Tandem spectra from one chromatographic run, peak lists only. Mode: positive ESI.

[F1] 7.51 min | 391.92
149.05 ... 100
149.90 ... 12
166.76 ... 47
260.61 ... 12
278.14 ... 5
278.75 ... 45
356.97 ... 7

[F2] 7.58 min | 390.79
148.92 ... 100
166.04 ... 10
166.79 ... 30
260.10 ... 9
260.73 ... 4
278.66 ... 31
372.85 ... 6

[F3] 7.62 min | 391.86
112.49 ... 4
149.01 ... 100
149.99 ... 7
166.74 ... 45
167.84 ... 7
258.98 ... 5
260.26 ... 12
278.81 ... 55
279.59 ... 8
384.68 ... 7

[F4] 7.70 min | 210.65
136.08 ... 37
136.82 ... 6
148.87 ... 100
163.71 ... 7
165.12 ... 32
174.72 ... 15
177.71 ... 52
181.42 ... 16
182.69 ... 22
193.00 ... 36
195.32 ... 23
196.61 ... 17
200.60 ... 8

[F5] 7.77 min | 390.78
120.94 ... 6
149.04 ... 100
166.85 ... 41
260.46 ... 35
277.99 ... 7
278.85 ... 93
320.77 ... 5
375.59 ... 4

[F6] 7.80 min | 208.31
175.15 ... 96
179.69 ... 61
190.86 ... 47
193.64 ... 100

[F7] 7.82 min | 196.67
163.68 ... 100
164.81 ... 12
180.61 ... 8
181.53 ... 51
182.63 ... 4

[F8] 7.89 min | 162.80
104.76 ... 51
106.70 ... 38
115.60 ... 11
119.81 ... 6
130.74 ... 30
133.64 ... 21
134.79 ... 7
144.43 ... 41
147.75 ... 25
148.47 ... 100
152.33 ... 5

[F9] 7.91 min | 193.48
72.87 ... 16
104.79 ... 7
109.14 ... 27
116.09 ... 19
116.81 ... 20
146.72 ... 5
150.86 ... 10
153.66 ... 15
157.68 ... 7
161.39 ... 88
174.72 ... 47
179.37 ... 100

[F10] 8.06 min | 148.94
75.77 ... 8
84.74 ... 7
101.82 ... 4
116.68 ... 100
134.58 ... 84
138.67 ... 18
148.78 ... 10

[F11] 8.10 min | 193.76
116.75 ... 7
140.86 ... 4
146.84 ... 4
148.00 ... 5
149.69 ... 8
161.60 ... 84
164.98 ... 12
174.76 ... 15
176.35 ... 7
178.82 ... 45
179.63 ... 100
193.72 ... 6

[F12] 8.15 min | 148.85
84.62 ... 27
89.73 ... 10
101.86 ... 17
103.66 ... 6
115.01 ... 4
116.25 ... 79
116.88 ... 92
120.75 ... 18
130.78 ... 6
134.60 ... 100
148.59 ... 7

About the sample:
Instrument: LCQ Advantage
Sample: treatment: untreated; run type: medium control
Title: Biofilm inhibitor taurolithocholic acid alters colony morphology, specialized metabolism, and virulence of Pseudomonas aeruginosa
